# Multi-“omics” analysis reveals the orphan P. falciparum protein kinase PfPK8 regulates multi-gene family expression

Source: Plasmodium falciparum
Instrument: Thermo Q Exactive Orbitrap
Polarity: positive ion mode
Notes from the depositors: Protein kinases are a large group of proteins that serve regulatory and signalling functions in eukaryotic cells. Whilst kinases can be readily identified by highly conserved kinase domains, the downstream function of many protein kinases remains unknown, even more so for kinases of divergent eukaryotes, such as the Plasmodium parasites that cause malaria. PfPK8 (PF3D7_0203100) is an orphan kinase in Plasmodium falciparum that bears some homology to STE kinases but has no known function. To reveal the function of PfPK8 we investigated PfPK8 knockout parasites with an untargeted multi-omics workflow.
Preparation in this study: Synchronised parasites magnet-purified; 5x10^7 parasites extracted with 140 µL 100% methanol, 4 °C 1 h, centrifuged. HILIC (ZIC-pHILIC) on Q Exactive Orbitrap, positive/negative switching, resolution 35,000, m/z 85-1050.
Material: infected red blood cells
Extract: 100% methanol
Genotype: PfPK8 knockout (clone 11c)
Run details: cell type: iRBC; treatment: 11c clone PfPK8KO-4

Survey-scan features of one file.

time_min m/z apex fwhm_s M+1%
11.40 356.755 1.8e5 25 -
11.40 768.551 1.2e5 18 -
11.40 213.178 1.1e5 16 -
11.42 231.097 3.2e5 19 -
11.42 244.154 2.9e5 200 -
11.42 188.128 2.8e5 52 -
11.42 253.079 2.7e5 18 -
11.42 790.556 1.7e5 29 -
11.42 516.744 1.3e5 4 -
11.43 217.141 4.0e5 20 -
11.43 334.259 1.3e5 9 -
11.43 438.713 1.3e5 13 -
11.43 299.064 1.3e5 13 -
11.45 217.136 3.2e5 10 -
11.45 283.090 2.5e5 15 -
11.45 471.219 1.8e5 12 -
11.45 209.090 1.5e5 18 -
11.45 286.310 1.5e5 50 -
11.45 356.175 1.1e5 10 -
11.47 144.982 8.7e5 88 -
11.47 187.094 5.9e5 8 -
11.47 338.682 1.4e5 13 -
11.47 318.191 1.4e5 18 -
11.47 348.170 1.2e5 12 -
11.49 260.149 4.3e5 59 -
11.49 242.284 3.4e5 77 -
11.49 428.206 1.9e5 17 -
11.49 393.128 1.9e5 12 -
11.49 284.086 1.6e5 10 -
11.50 133.032 1.1e6 11 5
11.50 262.103 6.8e5 15 -
11.50 355.172 6.8e5 13 -
11.50 331.756 4.3e5 41 26
11.50 231.251 3.5e5 47 -
11.50 151.096 3.5e5 44 -
11.50 377.154 3.3e5 13 -
11.50 340.294 2.6e5 8 -
11.50 101.071 2.1e5 103 -
11.50 261.108 1.9e5 17 -
11.50 442.326 1.7e5 7 -
11.50 329.244 1.6e5 28 -
11.50 340.328 1.4e5 12 -
11.50 177.623 1.1e5 7 -
11.50 398.325 1.1e5 8 -
11.52 655.345 6.2e5 19 35
11.52 340.225 3.2e5 36 -
11.52 104.053 2.4e5 12 -
11.52 100.112 1.8e5 11 -
11.52 226.144 1.3e5 6 -
11.55 172.040 1.6e5 10 -
11.55 150.071 1.3e5 12 -
11.55 339.753 1.1e5 25 -
11.57 243.053 6.4e5 14 14
11.57 409.187 3.9e5 12 24
11.57 351.250 1.8e5 11 -
11.57 249.061 1.6e5 12 -
11.57 212.128 1.1e5 19 -
11.59 234.077 5.6e5 80 -
11.59 446.225 2.7e5 15 28
11.59 512.263 1.8e5 10 -
11.59 302.565 1.6e5 12 -
11.59 414.292 1.1e5 16 -
11.60 227.079 1.0e6 15 12
11.60 536.212 2.0e5 13 -
11.60 290.160 1.4e5 27 -
11.62 177.087 1.0e6 19 10
11.62 468.207 1.5e5 15 -
11.62 205.077 1.3e5 7 -
11.64 511.761 3.1e5 14 -
11.65 340.315 1.9e5 12 -
11.65 340.192 1.2e5 5 -
11.65 416.185 1.1e5 10 -
11.67 168.087 6.3e5 14 -
11.67 289.158 4.5e5 17 39
11.67 199.069 3.5e5 21 -
11.67 173.042 1.9e5 25 -
11.67 150.076 1.4e5 4 -
11.67 215.043 1.4e5 12 -
11.69 100.112 1.7e5 12 -
11.69 579.786 1.7e5 16 70
11.72 498.231 2.2e5 16 -
11.77 447.714 5.5e5 12 40
11.77 218.113 4.2e5 18 -
11.77 250.051 3.2e5 73 -
11.77 895.422 2.9e5 12 31
11.77 293.057 1.7e5 12 -
11.77 537.788 1.6e5 14 67
11.77 366.133 1.4e5 11 -
11.77 235.080 1.3e5 19 -
11.77 322.187 1.3e5 18 -
11.77 329.042 1.2e5 17 -
11.79 277.083 2.3e5 20 -
11.79 395.178 1.9e5 20 -
11.79 916.401 1.5e5 13 57
11.81 429.193 2.7e5 16 48
11.81 269.194 1.1e5 21 -
11.82 894.420 5.9e5 13 -
11.82 458.704 1.5e5 9 -
11.82 123.040 1.1e5 22 -
11.82 455.181 1.1e5 13 -
11.84 112.050 9.6e5 14 7
11.84 487.178 6.8e5 9 21
11.84 266.075 4.8e5 13 15
11.84 248.124 2.8e5 22 -
11.84 282.049 2.6e5 13 -
11.84 328.133 2.5e5 42 -
11.84 857.378 2.2e5 13 -
11.86 742.301 1.7e5 13 45
11.88 214.101 8.3e5 20 10
11.89 380.112 4.1e5 15 -
11.89 293.136 2.0e5 22 -
11.89 402.094 1.7e5 14 -
11.89 731.357 1.1e5 13 -
11.91 720.319 4.7e5 15 36
11.91 249.096 1.9e5 16 -
11.91 339.119 1.8e5 16 -
11.91 110.071 1.6e5 16 -
11.93 212.074 2.3e5 17 -
11.93 453.276 1.7e5 25 -
11.93 265.070 1.1e5 10 -
11.95 207.098 7.2e5 20 -
11.95 245.186 3.0e5 87 -
11.95 100.112 1.5e5 4 -
11.95 163.075 1.2e5 8 -
11.96 229.079 2.6e5 16 -
11.96 156.077 2.4e5 60 -
11.96 362.086 1.6e5 14 -
11.96 340.191 1.2e5 14 -
11.96 744.553 1.2e5 42 24
11.98 240.109 1.4e5 5 -
12.01 361.171 2.1e5 22 -
12.01 380.148 2.0e5 13 -
12.03 340.204 2.4e5 6 -
12.03 246.134 2.2e5 52 -
12.03 100.112 2.1e5 14 -
12.03 262.129 1.5e5 26 -
12.05 138.055 1.1e5 39 -
12.05 396.706 1.1e5 16 -
12.06 205.068 2.9e5 64 -
12.06 169.058 2.4e5 13 -
12.06 340.805 2.0e5 11 -
12.08 147.076 6.4e5 15 -
12.08 297.119 3.1e5 14 -
12.08 270.145 2.8e5 27 -
12.08 307.060 1.7e5 40 -
12.08 302.565 1.5e5 13 -
12.11 275.112 1.4e5 13 -
12.13 340.316 2.2e5 19 44
12.14 289.049 6.5e5 42 16
12.14 810.132 3.4e5 14 30
12.14 832.112 1.1e5 8 -
12.14 204.087 1.1e5 23 -
12.16 405.570 3.0e5 7 -
12.16 85.064 1.2e5 53 -
12.16 307.213 1.1e5 19 -
12.18 167.034 4.0e5 39 -
12.18 449.690 1.3e5 18 75
12.20 216.179 1.2e5 18 -
12.21 247.129 9.2e5 14 11
12.21 340.327 1.2e5 47 25
12.23 212.113 1.0e6 42 -
12.23 506.225 5.9e5 14 30
12.23 218.113 3.0e5 12 -
12.23 274.092 1.8e5 18 -
12.23 153.054 1.7e5 12 -
12.24 340.205 3.2e5 6 -
12.26 340.303 4.6e5 10 -
12.26 243.109 4.0e5 15 -
12.26 100.112 1.8e5 5 -
12.28 130.068 2.6e5 8 -
12.28 320.091 1.7e5 40 -
12.28 235.173 1.5e5 20 -
12.28 147.065 1.4e5 27 -
12.28 230.066 1.4e5 11 -
12.28 556.236 1.4e5 11 -
12.28 413.164 1.3e5 11 -
12.28 215.128 1.3e5 37 -
12.30 281.136 3.9e5 9 -
12.30 644.361 3.8e5 13 29
12.30 250.118 3.1e5 191 -
12.30 348.774 1.8e5 21 -
12.30 212.078 1.8e5 6 -
12.31 391.182 3.0e5 17 -
12.31 198.149 2.3e5 199 -
12.31 150.027 1.3e5 36 -
12.33 301.151 8.6e5 16 14
12.33 278.123 4.2e5 13 8
12.33 288.203 4.1e5 13 -
12.33 341.175 2.3e5 9 -
12.33 402.144 2.2e5 11 -
12.33 131.084 1.5e5 11 -
12.33 322.684 1.2e5 10 -
12.34 143.045 5.6e5 16 -
12.34 152.068 2.6e5 17 -
12.34 376.137 2.5e5 8 -
12.34 100.112 1.6e5 6 -
12.34 177.087 1.2e5 11 -
12.36 130.076 1.2e6 4 -
12.36 340.216 4.7e5 5 41
12.36 212.074 2.5e5 4 -
12.36 453.276 1.9e5 47 -
12.36 223.075 1.3e5 14 -
12.37 130.099 6.7e5 5 -
12.37 130.123 1.6e5 13 -
12.39 163.060 2.6e5 17 -
12.39 300.706 1.6e5 6 -
12.39 198.097 1.3e5 24 -
12.39 462.349 1.1e5 12 -
12.41 173.092 1.1e6 13 11
12.41 100.112 1.5e5 15 -
12.41 155.107 1.1e5 6 -
12.41 202.144 1.1e5 8 -
12.42 118.094 5.7e5 8 -
12.42 364.137 3.9e5 10 -
12.42 162.050 1.9e5 10 -
12.44 428.178 6.8e5 13 24
12.44 300.130 1.6e5 17 -
12.44 257.149 1.3e5 18 -
12.46 140.068 5.0e5 11 -
12.46 633.262 4.6e5 13 32
12.46 144.138 4.6e5 206 -
12.46 260.197 4.1e5 14 -
12.46 304.150 2.6e5 16 -
12.46 135.113 1.1e5 10 -
12.46 312.165 1.1e5 9 -
12.47 234.108 7.0e5 24 6
12.47 344.091 5.9e5 15 20
12.47 235.164 3.8e5 10 -
12.47 97.065 1.1e5 9 -
12.49 284.099 1.1e6 13 -
12.49 244.129 7.4e5 13 11
12.49 574.095 3.6e5 13 31
12.49 130.078 2.3e5 9 -
12.49 212.078 2.2e5 11 -
12.49 340.806 1.5e5 6 -
12.49 198.089 1.3e5 10 -
12.52 370.172 1.8e5 14 -
12.52 119.083 1.7e5 8 -
12.52 201.016 1.4e5 14 -
12.54 393.050 1.4e5 15 -
12.54 285.102 1.2e5 9 -
12.55 318.130 4.4e5 11 -
12.55 147.076 2.4e5 17 -
12.55 285.046 1.6e5 12 -
12.57 607.060 1.9e5 24 -
12.57 458.187 1.7e5 10 -
12.58 1194.090 3.1e5 15 -
12.58 1196.088 2.8e5 16 25
12.58 1192.093 2.6e5 14 -
12.58 496.203 2.1e5 16 40
12.58 1190.093 1.5e5 13 -
12.58 609.056 1.3e5 9 -
12.58 503.051 1.3e5 19 -
12.60 118.077 2.9e5 3 -
12.60 448.050 2.4e5 19 -
12.60 551.062 2.1e5 19 -
12.62 340.047 3.2e5 23 -
12.62 721.055 2.2e5 20 -
12.62 453.412 1.5e5 14 -
12.62 391.053 1.3e5 21 -
12.62 235.173 1.3e5 10 -
12.63 707.075 3.4e5 23 -
12.63 710.072 1.9e5 20 -
12.63 550.063 1.5e5 18 -
12.63 342.044 1.4e5 19 -
12.65 499.056 3.2e5 21 -
12.65 872.076 1.8e5 17 -
12.65 605.063 1.7e5 17 -
12.65 277.731 1.4e5 5 -
12.66 116.060 1.2e6 7 -
12.66 116.077 7.9e5 7 -
12.66 177.091 1.8e5 14 -
12.66 871.077 1.2e5 14 -
12.66 141.091 1.2e5 20 -
12.68 116.081 7.7e5 11 -
12.68 338.050 3.7e5 21 -
12.68 116.056 3.2e5 15 -
12.68 554.056 3.1e5 20 -
12.68 501.053 2.5e5 22 -
12.68 177.044 1.9e5 17 -
12.68 116.037 1.8e5 10 -
12.68 877.068 1.6e5 11 -
12.68 179.041 1.6e5 25 -
12.68 442.059 1.3e5 19 -
12.68 606.063 1.1e5 9 -
12.70 446.053 3.9e5 22 -
12.70 116.085 3.5e5 13 -
12.70 444.056 3.2e5 19 -
12.70 874.075 2.6e5 20 69
12.70 336.053 2.0e5 23 -
12.70 556.055 1.3e5 20 -
12.70 1200.078 1.1e5 13 -
12.71 323.064 5.9e5 13 15
12.71 712.068 5.1e5 20 -
12.71 552.059 3.2e5 24 -
12.71 873.074 1.9e5 23 -
12.71 376.146 1.6e5 15 -
12.73 203.102 6.6e5 16 10
12.73 332.562 6.4e5 17 -
12.73 340.304 5.3e5 13 39
12.73 340.224 4.1e5 27 -
12.73 553.059 3.9e5 21 -
12.73 497.059 2.7e5 20 -
12.73 530.251 2.6e5 8 37
12.73 231.134 1.9e5 9 -
12.73 213.160 1.7e5 19 -
12.73 314.281 1.4e5 8 -
12.75 262.129 4.8e5 13 9
12.75 322.107 3.4e5 14 -
12.75 117.068 2.9e5 11 -
12.75 555.056 1.6e5 23 -
12.76 327.160 1.7e5 11 -
12.76 163.071 1.4e5 18 -
12.76 348.756 1.2e5 16 -
12.76 300.156 1.1e5 19 -
12.78 284.222 2.5e5 197 -
12.78 349.073 1.8e5 21 -
12.78 241.155 1.3e5 36 -
12.78 116.106 1.3e5 14 -
12.81 172.133 2.0e5 14 -
12.81 349.766 1.7e5 23 -
12.81 669.179 1.4e5 12 -
12.81 260.169 1.1e5 15 -
12.83 247.092 7.2e5 13 11
12.83 224.128 3.6e5 91 9
12.83 333.063 1.6e5 14 -
12.83 110.071 1.4e5 12 -
12.84 348.070 1.2e6 48 -
12.84 231.098 9.9e5 37 13
12.84 178.071 8.0e5 9 -
12.84 274.092 4.8e5 10 -
12.84 148.060 1.8e5 12 -
12.84 200.113 1.6e5 8 -
12.84 233.077 1.3e5 13 -
12.86 360.140 6.6e5 9 16
12.86 277.103 6.5e5 21 -
12.86 123.044 5.7e5 13 -
12.86 395.177 4.6e5 11 -
12.86 119.049 3.0e5 13 -
12.86 134.045 2.1e5 11 -
12.86 204.098 1.6e5 15 -
12.88 226.045 3.6e5 13 -
12.88 189.123 3.5e5 13 -
12.88 147.044 3.1e5 13 -
12.88 292.103 2.3e5 9 -
12.88 342.129 2.3e5 10 -
12.88 100.112 2.1e5 13 -
12.88 247.129 1.5e5 14 -
12.88 129.055 1.4e5 9 -
12.88 433.167 1.4e5 13 -
12.88 114.091 1.2e5 12 -
12.89 220.037 6.3e5 11 17
12.89 194.118 2.8e5 59 -
12.89 265.085 2.2e5 12 -
12.91 559.224 3.4e5 9 30
12.91 182.068 3.2e5 12 -
12.91 182.102 2.8e5 9 -
12.91 375.222 2.6e5 13 33
12.91 385.137 2.4e5 10 -
12.91 182.055 1.7e5 5 -
12.91 473.175 1.7e5 7 -
12.91 314.085 1.7e5 10 -
12.91 242.019 1.2e5 9 -
12.91 454.848 1.1e5 5 -
12.93 374.238 1.0e6 17 15
12.93 349.118 7.5e5 29 16
12.93 400.133 5.9e5 9 19
12.93 416.106 2.4e5 8 -
12.93 253.079 1.9e5 29 -
12.93 686.097 1.3e5 23 -
12.96 147.065 2.4e5 16 -
12.96 133.072 2.4e5 53 -
12.96 358.161 1.6e5 10 -
12.96 161.081 1.6e5 19 -
12.96 143.070 1.5e5 17 -
12.96 476.272 1.5e5 12 -
12.96 215.043 1.5e5 13 -
12.96 182.108 1.3e5 11 -
12.96 178.107 1.2e5 9 -
12.96 144.066 1.1e5 23 -
12.96 177.623 1.1e5 9 -
12.97 104.071 9.1e5 85 -
12.97 229.155 1.7e5 23 -
12.97 334.186 1.7e5 15 -
12.97 393.169 1.5e5 11 -
12.97 136.043 1.3e5 17 -
12.97 356.756 1.3e5 6 -
12.97 124.039 1.3e5 12 -
12.97 318.191 1.1e5 18 -
12.99 199.069 4.0e5 14 -
12.99 390.213 1.3e5 10 -
12.99 257.085 1.2e5 11 -
13.00 414.162 2.5e5 12 -
13.00 474.102 1.3e5 10 -
13.02 177.086 6.9e5 16 -
13.02 159.076 2.2e5 14 -
13.02 193.082 1.6e5 11 -
13.02 153.091 1.1e5 17 -
13.04 256.081 8.0e5 13 -
13.04 217.068 1.9e5 20 -
